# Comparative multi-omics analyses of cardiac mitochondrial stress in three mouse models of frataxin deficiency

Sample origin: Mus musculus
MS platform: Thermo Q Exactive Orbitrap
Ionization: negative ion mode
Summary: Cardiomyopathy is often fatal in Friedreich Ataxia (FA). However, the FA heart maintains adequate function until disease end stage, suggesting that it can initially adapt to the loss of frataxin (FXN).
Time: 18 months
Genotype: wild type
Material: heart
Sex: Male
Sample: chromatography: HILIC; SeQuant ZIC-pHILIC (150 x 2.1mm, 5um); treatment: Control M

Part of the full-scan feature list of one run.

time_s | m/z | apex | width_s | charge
421 | 215.103 | 1.6e4 | 10 | -
421 | 242.070 | 1.5e4 | 7 | -
422 | 137.986 | 6.5e4 | 17 | -
422 | 151.007 | 5.2e4 | 15 | -
422 | 272.099 | 3.7e4 | 16 | -
422 | 209.989 | 2.2e4 | 55 | -
422 | 119.025 | 2.0e4 | 41 | -
422 | 293.176 | 1.6e4 | 9 | -
422 | 118.030 | 1.5e4 | 25 | -
423 | 132.012 | 1.3e5 | 12 | -
423 | 212.090 | 9.3e4 | 15 | -
423 | 160.061 | 5.0e4 | 16 | -
423 | 131.084 | 3.5e4 | 16 | -
423 | 109.000 | 3.1e4 | 28 | -
423 | 220.119 | 2.4e4 | 11 | -
423 | 248.114 | 1.7e4 | 11 | -
423 | 88.012 | 1.7e4 | 52 | -
423 | 502.121 | 1.5e4 | 5 | -
425 | 202.029 | 2.2e4 | 11 | -
425 | 404.141 | 2.1e4 | 16 | -
425 | 218.999 | 1.6e4 | 47 | -
425 | 119.039 | 1.6e4 | 26 | -
425 | 203.046 | 1.2e4 | 12 | -
426 | 190.051 | 2.2e4 | 155 | -
426 | 177.048 | 2.1e4 | 26 | -
426 | 97.029 | 2.0e4 | 135 | -
426 | 153.056 | 1.9e4 | 154 | -
426 | 169.025 | 1.8e4 | 157 | -
427 | 197.045 | 1.7e4 | 15 | -
427 | 131.054 | 1.6e4 | 90 | -
427 | 183.066 | 1.3e4 | 29 | -
428 | 470.189 | 7.3e4 | 9 | -
428 | 552.192 | 3.3e4 | 7 | -
430 | 192.103 | 1.6e4 | 9 | -
431 | 176.093 | 1.3e5 | 14 | -
431 | 123.902 | 8.0e4 | 86 | -
431 | 128.040 | 1.7e4 | 10 | -
432 | 124.007 | 6.4e4 | 6 | -
432 | 108.997 | 1.9e4 | 31 | -
432 | 185.057 | 1.9e4 | 58 | -
432 | 384.152 | 1.6e4 | 7 | -
432 | 327.029 | 1.4e4 | 11 | -
433 | 425.062 | 9.3e4 | 18 | 1
433 | 146.082 | 4.9e4 | 16 | -
433 | 507.065 | 3.5e4 | 18 | -
433 | 125.900 | 2.7e4 | 20 | -
433 | 318.028 | 2.4e4 | 10 | -
433 | 300.094 | 1.6e4 | 7 | -
433 | 174.019 | 1.4e4 | 14 | -
433 | 201.077 | 1.3e4 | 7 | -
433 | 97.041 | 1.2e4 | 5 | -
435 | 535.154 | 1.2e5 | 10 | 1
435 | 486.184 | 8.9e4 | 10 | 1
435 | 557.135 | 6.2e4 | 9 | -
435 | 268.070 | 5.9e4 | 15 | -
435 | 303.081 | 5.0e4 | 14 | -
435 | 508.165 | 4.0e4 | 9 | -
435 | 325.032 | 4.0e4 | 18 | -
435 | 409.085 | 3.8e4 | 16 | -
435 | 276.062 | 3.2e4 | 9 | -
435 | 219.101 | 2.3e4 | 10 | -
435 | 459.196 | 2.1e4 | 7 | -
435 | 138.028 | 1.8e4 | 51 | -
435 | 176.057 | 1.4e4 | 11 | -
435 | 365.050 | 1.4e4 | 9 | -
436 | 303.050 | 1.4e5 | 15 | 1
436 | 330.069 | 1.2e5 | 15 | -
436 | 410.130 | 1.1e5 | 15 | 1
436 | 300.106 | 9.7e4 | 14 | -
436 | 352.051 | 4.7e4 | 16 | -
436 | 376.092 | 4.2e4 | 10 | -
436 | 633.122 | 1.9e4 | 10 | -
436 | 491.088 | 1.5e4 | 11 | -
436 | 458.096 | 1.5e4 | 5 | -
436 | 277.144 | 1.4e4 | 42 | -
436 | 235.046 | 1.4e4 | 7 | -
437 | 392.120 | 1.2e5 | 15 | 1
437 | 431.079 | 4.0e4 | 18 | -
437 | 409.146 | 2.5e4 | 14 | -
437 | 144.038 | 1.5e4 | 49 | -
437 | 105.038 | 1.2e4 | 9 | -
438 | 302.065 | 4.9e4 | 9 | -
438 | 96.987 | 2.2e4 | 89 | -
438 | 232.046 | 1.7e4 | 49 | -
438 | 281.248 | 1.6e4 | 43 | -
440 | 109.000 | 3.0e4 | 12 | -
440 | 119.039 | 1.9e4 | 36 | -
440 | 119.030 | 1.8e4 | 331 | -
440 | 152.012 | 1.6e4 | 34 | -
440 | 108.974 | 1.5e4 | 19 | -
440 | 189.004 | 1.4e4 | 16 | -
441 | 82.954 | 1.2e5 | 20 | -
441 | 514.215 | 2.8e4 | 11 | -
441 | 219.014 | 2.2e4 | 77 | -
441 | 132.038 | 2.1e4 | 41 | -
441 | 116.043 | 1.9e4 | 118 | -
441 | 191.035 | 1.7e4 | 18 | -
441 | 186.041 | 1.6e4 | 67 | -
441 | 113.027 | 1.3e4 | 13 | -
441 | 181.091 | 1.2e4 | 13 | -
442 | 150.001 | 6.7e4 | 24 | -
442 | 144.992 | 2.0e4 | 143 | -
442 | 131.084 | 1.8e4 | 11 | -
442 | 217.014 | 1.8e4 | 113 | -
442 | 198.077 | 1.6e4 | 61 | -
442 | 145.062 | 1.5e4 | 36 | -
442 | 192.103 | 1.4e4 | 31 | -
443 | 288.077 | 3.3e4 | 16 | -
443 | 200.020 | 2.9e4 | 47 | -
443 | 246.134 | 2.9e4 | 11 | -
443 | 125.900 | 2.3e4 | 20 | -
443 | 263.015 | 2.1e4 | 42 | -
443 | 202.145 | 2.0e4 | 11 | -
443 | 132.091 | 1.8e4 | 16 | -
445 | 167.932 | 5.5e4 | 18 | -
445 | 185.043 | 2.9e4 | 16 | -
445 | 276.978 | 2.7e4 | 17 | -
445 | 388.159 | 2.2e4 | 10 | -
445 | 147.066 | 2.1e4 | 15 | -
445 | 128.030 | 1.7e4 | 146 | -
445 | 261.029 | 1.5e4 | 9 | -
446 | 190.036 | 1.3e5 | 48 | -
446 | 274.981 | 8.2e4 | 17 | -
446 | 212.090 | 4.7e4 | 14 | -
446 | 84.951 | 4.0e4 | 19 | -
446 | 209.989 | 2.5e4 | 41 | -
446 | 229.000 | 1.9e4 | 6 | -
446 | 206.046 | 1.6e4 | 30 | -
446 | 205.025 | 1.5e4 | 15 | -
446 | 370.079 | 1.4e4 | 8 | -
447 | 109.008 | 3.0e4 | 38 | -
447 | 177.048 | 2.3e4 | 31 | -
447 | 128.040 | 1.8e4 | 14 | -
447 | 76.012 | 1.8e4 | 37 | -
447 | 147.946 | 1.5e4 | 10 | -
447 | 94.981 | 1.5e4 | 23 | -
447 | 237.098 | 1.3e4 | 13 | -
448 | 145.014 | 4.5e4 | 58 | -
448 | 213.067 | 1.4e4 | 19 | -
450 | 155.001 | 1.3e5 | 6 | -
450 | 130.042 | 5.1e4 | 58 | -
450 | 125.900 | 3.1e4 | 21 | -
450 | 256.971 | 2.9e4 | 17 | -
450 | 191.046 | 1.7e4 | 47 | -
450 | 146.908 | 1.4e4 | 6 | -
451 | 112.988 | 8.6e4 | 51 | -
451 | 234.033 | 2.8e4 | 73 | -
451 | 169.929 | 2.0e4 | 14 | -
451 | 258.984 | 2.0e4 | 31 | -
451 | 198.041 | 1.4e4 | 6 | -
451 | 97.041 | 1.3e4 | 13 | -
451 | 383.984 | 1.3e4 | 9 | -
451 | 125.061 | 1.3e4 | 14 | -
452 | 121.031 | 3.2e4 | 159 | -
452 | 181.072 | 2.5e4 | 18 | -
452 | 237.008 | 2.5e4 | 39 | -
452 | 305.023 | 2.4e4 | 39 | -
452 | 447.035 | 2.0e4 | 32 | -
452 | 343.037 | 1.9e4 | 12 | -
452 | 119.031 | 1.7e4 | 105 | -
452 | 330.999 | 1.6e4 | 19 | -
452 | 338.998 | 1.5e4 | 17 | -
452 | 361.012 | 1.4e4 | 12 | -
452 | 151.008 | 1.2e4 | 18 | -
454 | 256.996 | 3.7e4 | 28 | -
454 | 250.995 | 1.8e4 | 10 | -
455 | 283.028 | 1.2e5 | 36 | 1
455 | 381.009 | 7.3e4 | 37 | -
455 | 132.982 | 5.0e4 | 41 | -
455 | 176.981 | 4.9e4 | 42 | -
455 | 365.031 | 4.4e4 | 28 | -
455 | 441.017 | 4.1e4 | 32 | -
455 | 274.962 | 3.8e4 | 34 | -
455 | 523.020 | 2.2e4 | 33 | -
455 | 356.964 | 2.2e4 | 34 | -
455 | 178.978 | 2.0e4 | 54 | -
455 | 152.071 | 1.6e4 | 43 | -
455 | 92.928 | 1.4e4 | 9 | -
456 | 359.014 | 7.5e4 | 36 | 1
456 | 460.176 | 1.7e4 | 14 | -
456 | 191.010 | 1.5e4 | 26 | -
457 | 202.026 | 1.1e5 | 123 | 1
457 | 150.001 | 5.7e4 | 13 | -
457 | 456.995 | 4.1e4 | 28 | -
457 | 219.007 | 2.9e4 | 114 | -
457 | 181.009 | 2.3e4 | 53 | -
457 | 175.051 | 1.9e4 | 108 | -
457 | 199.097 | 1.8e4 | 46 | -
457 | 187.072 | 1.6e4 | 18 | -
457 | 148.023 | 1.4e4 | 12 | -
457 | 286.003 | 1.4e4 | 9 | -
459 | 374.992 | 8.4e4 | 34 | -
459 | 128.018 | 1.5e4 | 30 | -
459 | 241.035 | 1.4e4 | 12 | -
459 | 284.990 | 1.3e4 | 22 | -
460 | 119.025 | 1.6e4 | 29 | -
460 | 538.998 | 1.6e4 | 29 | -
460 | 199.134 | 1.5e4 | 17 | -
461 | 223.020 | 8.0e4 | 38 | -
461 | 135.056 | 1.5e4 | 26 | -
461 | 198.077 | 1.3e4 | 8 | -
463 | 245.051 | 3.9e4 | 13 | -
463 | 463.012 | 2.6e4 | 47 | -
463 | 103.067 | 2.2e4 | 17 | -
463 | 343.032 | 2.1e4 | 9 | -
463 | 111.028 | 1.9e4 | 48 | -
463 | 201.077 | 1.6e4 | 22 | -
464 | 261.029 | 7.2e4 | 14 | -
464 | 112.012 | 2.2e4 | 46 | -
464 | 119.039 | 1.7e4 | 20 | -
464 | 217.014 | 1.7e4 | 11 | -
464 | 237.098 | 1.5e4 | 20 | -
464 | 367.088 | 1.5e4 | 8 | -
464 | 192.088 | 1.2e4 | 6 | -
465 | 185.043 | 9.7e4 | 14 | -
465 | 187.010 | 5.0e4 | 120 | -
465 | 218.999 | 2.0e4 | 33 | -
465 | 147.066 | 1.9e4 | 9 | -
465 | 239.140 | 1.6e4 | 18 | -
465 | 345.094 | 1.6e4 | 13 | -
465 | 137.967 | 1.5e4 | 14 | -
466 | 302.099 | 9.3e4 | 15 | -
466 | 278.055 | 4.5e4 | 13 | -
466 | 282.119 | 3.0e4 | 15 | -
466 | 361.072 | 3.0e4 | 13 | -
466 | 267.109 | 1.8e4 | 9 | -
466 | 200.056 | 1.5e4 | 51 | -
468 | 228.009 | 7.4e4 | 42 | -
468 | 209.067 | 6.1e4 | 15 | -
468 | 285.086 | 5.8e4 | 14 | -
468 | 220.996 | 5.5e4 | 110 | -
468 | 292.031 | 3.0e4 | 38 | -
468 | 312.112 | 2.2e4 | 9 | -
468 | 170.833 | 2.1e4 | 33 | -
468 | 144.992 | 1.8e4 | 20 | -
468 | 216.992 | 1.7e4 | 29 | -
468 | 255.012 | 1.6e4 | 23 | -
468 | 197.045 | 1.6e4 | 29 | -
468 | 108.997 | 1.5e4 | 32 | -
468 | 205.025 | 1.3e4 | 11 | -
469 | 255.019 | 7.7e4 | 38 | -
469 | 306.033 | 6.3e4 | 13 | -
469 | 150.001 | 4.9e4 | 6 | -
469 | 226.057 | 3.1e4 | 14 | -
469 | 262.995 | 2.6e4 | 11 | -
469 | 256.019 | 2.4e4 | 37 | -
469 | 165.077 | 2.3e4 | 14 | -
469 | 125.900 | 1.8e4 | 8 | -
469 | 117.075 | 1.7e4 | 39 | -
469 | 191.035 | 1.7e4 | 22 | -
469 | 179.017 | 1.7e4 | 9 | -
470 | 134.895 | 1.2e5 | 83 | -
470 | 388.036 | 3.2e4 | 13 | -
470 | 204.000 | 2.5e4 | 38 | -
470 | 372.058 | 2.2e4 | 13 | -
470 | 109.001 | 2.1e4 | 8 | -
470 | 213.186 | 1.9e4 | 36 | -
470 | 140.072 | 1.3e4 | 17 | -
472 | 230.047 | 7.5e4 | 13 | -
472 | 221.025 | 5.1e4 | 85 | -
472 | 233.022 | 2.5e4 | 13 | -
472 | 179.014 | 2.4e4 | 124 | -
472 | 177.048 | 2.0e4 | 20 | -
472 | 200.000 | 1.4e4 | 10 | -
473 | 202.987 | 1.0e5 | 124 | -
473 | 290.055 | 3.6e4 | 11 | -
473 | 236.992 | 2.2e4 | 36 | -
473 | 197.057 | 1.9e4 | 49 | -
473 | 246.981 | 1.8e4 | 33 | -
473 | 445.602 | 1.5e4 | 10 | -
473 | 170.082 | 1.5e4 | 41 | -
473 | 183.041 | 1.3e4 | 6 | -
474 | 160.061 | 1.3e5 | 14 | -
474 | 88.012 | 1.6e4 | 13 | -
474 | 185.057 | 1.5e4 | 15 | -
474 | 135.895 | 1.4e4 | 9 | -
477 | 329.016 | 8.8e4 | 31 | -
477 | 150.001 | 5.8e4 | 30 | -
477 | 150.042 | 3.1e4 | 13 | -
477 | 125.900 | 2.1e4 | 10 | -
477 | 435.013 | 1.9e4 | 11 | -
477 | 269.249 | 1.7e4 | 11 | -
477 | 244.985 | 1.5e4 | 15 | -
478 | 232.037 | 2.9e4 | 28 | -
479 | 136.891 | 4.1e4 | 49 | -
479 | 204.030 | 3.0e4 | 80 | -
479 | 76.012 | 2.7e4 | 17 | -
479 | 419.035 | 2.0e4 | 6 | -
479 | 165.055 | 1.9e4 | 141 | -
479 | 196.025 | 1.8e4 | 6 | -
480 | 262.048 | 3.5e4 | 20 | -
480 | 312.130 | 2.5e4 | 12 | -
482 | 119.947 | 1.1e5 | 53 | -
482 | 278.027 | 4.0e4 | 15 | -
482 | 148.980 | 3.5e4 | 23 | -
482 | 389.025 | 3.4e4 | 27 | -
482 | 405.002 | 2.9e4 | 15 | -
482 | 300.112 | 2.7e4 | 16 | -
483 | 373.060 | 4.7e4 | 15 | -
483 | 292.059 | 4.5e4 | 13 | -
483 | 203.042 | 1.6e4 | 7 | -
484 | 263.041 | 8.8e4 | 15 | -
484 | 343.049 | 5.6e4 | 10 | -
484 | 121.944 | 4.6e4 | 20 | -
485 | 92.032 | 9.6e4 | 12 | -
485 | 146.082 | 6.9e4 | 12 | -
485 | 280.067 | 6.5e4 | 15 | -
485 | 203.014 | 5.8e4 | 11 | -
485 | 313.051 | 2.5e4 | 7 | -
486 | 293.033 | 1.0e5 | 11 | -
486 | 281.051 | 9.5e4 | 21 | -
486 | 178.014 | 6.3e4 | 148 | -
486 | 157.012 | 4.8e4 | 6 | -
488 | 359.027 | 9.5e4 | 25 | -
488 | 217.012 | 6.0e4 | 13 | -
488 | 130.042 | 5.8e4 | 10 | -
488 | 172.031 | 5.7e4 | 15 | -
488 | 72.009 | 2.2e4 | 11 | -
489 | 296.073 | 5.4e4 | 20 | -
489 | 222.969 | 4.9e4 | 13 | -
489 | 119.037 | 4.5e4 | 13 | -
490 | 187.049 | 1.2e5 | 10 | 1
490 | 202.041 | 9.8e4 | 16 | -
490 | 89.229 | 7.5e4 | 15 | -
490 | 248.017 | 6.1e4 | 11 | -
490 | 233.078 | 5.7e4 | 11 | -
490 | 249.988 | 2.5e4 | 16 | -
490 | 208.054 | 2.3e4 | 16 | -
490 | 419.035 | 1.8e4 | 9 | -
491 | 389.037 | 1.2e5 | 16 | -
491 | 114.024 | 4.9e4 | 21 | -
491 | 154.025 | 4.9e4 | 16 | -
493 | 174.002 | 8.6e4 | 13 | -
493 | 116.928 | 7.5e4 | 64 | -
493 | 269.054 | 4.6e4 | 15 | -
493 | 255.108 | 2.1e4 | 9 | -
494 | 146.983 | 1.1e5 | 21 | -
494 | 146.025 | 8.9e4 | 196 | -
494 | 258.075 | 5.4e4 | 17 | -
495 | 182.049 | 1.2e5 | 12 | -
495 | 313.039 | 6.0e4 | 12 | -
496 | 116.934 | 4.5e4 | 11 | -
496 | 201.049 | 2.9e4 | 9 | -
498 | 228.009 | 5.9e4 | 12 | -
498 | 225.098 | 3.7e4 | 10 | -
499 | 201.053 | 6.5e4 | 12 | -
499 | 186.992 | 5.4e4 | 27 | -
499 | 285.094 | 3.0e4 | 12 | -
499 | 405.002 | 2.8e4 | 10 | -
499 | 136.015 | 1.4e4 | 10 | -
499 | 134.028 | 1.4e4 | 12 | -
500 | 210.983 | 8.3e4 | 12 | -
500 | 228.000 | 7.1e4 | 11 | -
500 | 198.075 | 5.9e4 | 10 | -
500 | 125.900 | 2.9e4 | 18 | -
500 | 181.051 | 2.6e4 | 9 | -
500 | 463.012 | 1.5e4 | 26 | -
501 | 299.092 | 1.1e5 | 10 | -
501 | 258.083 | 4.0e4 | 11 | -
501 | 190.051 | 2.5e4 | 97 | -
501 | 200.020 | 2.4e4 | 16 | -
501 | 229.997 | 1.2e4 | 10 | -
502 | 274.061 | 5.3e4 | 11 | -
502 | 154.993 | 2.3e4 | 15 | -
502 | 149.036 | 1.3e4 | 6 | -
504 | 135.031 | 7.5e4 | 16 | -
504 | 156.991 | 7.3e4 | 95 | -
504 | 202.072 | 3.3e4 | 58 | -
504 | 354.048 | 2.7e4 | 6 | -
504 | 144.045 | 2.2e4 | 15 | -
505 | 253.031 | 1.3e5 | 87 | -
505 | 89.033 | 8.8e4 | 6 | -
505 | 168.078 | 6.7e4 | 15 | -
505 | 223.020 | 6.2e4 | 32 | -
505 | 89.037 | 5.1e4 | 10 | -
505 | 154.025 | 3.6e4 | 7 | -
505 | 143.021 | 3.2e4 | 94 | -
505 | 274.962 | 3.1e4 | 26 | -
505 | 178.978 | 3.1e4 | 29 | -
505 | 116.076 | 2.8e4 | 11 | -
505 | 192.066 | 2.7e4 | 131 | -
505 | 197.057 | 2.4e4 | 53 | -
505 | 153.056 | 2.1e4 | 6 | -
506 | 89.140 | 7.9e4 | 16 | -
506 | 176.981 | 4.9e4 | 32 | -
506 | 118.005 | 3.1e4 | 17 | -
506 | 203.029 | 2.4e4 | 11 | -
506 | 218.103 | 1.8e4 | 31 | -
507 | 217.083 | 7.9e4 | 11 | -
507 | 256.068 | 4.2e4 | 12 | -
507 | 195.933 | 3.2e4 | 20 | -
507 | 121.004 | 2.7e4 | 98 | -
507 | 160.061 | 2.2e4 | 10 | -
509 | 112.987 | 3.8e4 | 6 | -
509 | 272.045 | 2.7e4 | 11 | -
509 | 211.036 | 1.7e4 | 22 | -
509 | 138.002 | 1.7e4 | 21 | -
510 | 301.980 | 8.5e4 | 21 | -
510 | 256.019 | 3.6e4 | 14 | -
510 | 177.967 | 2.7e4 | 18 | -
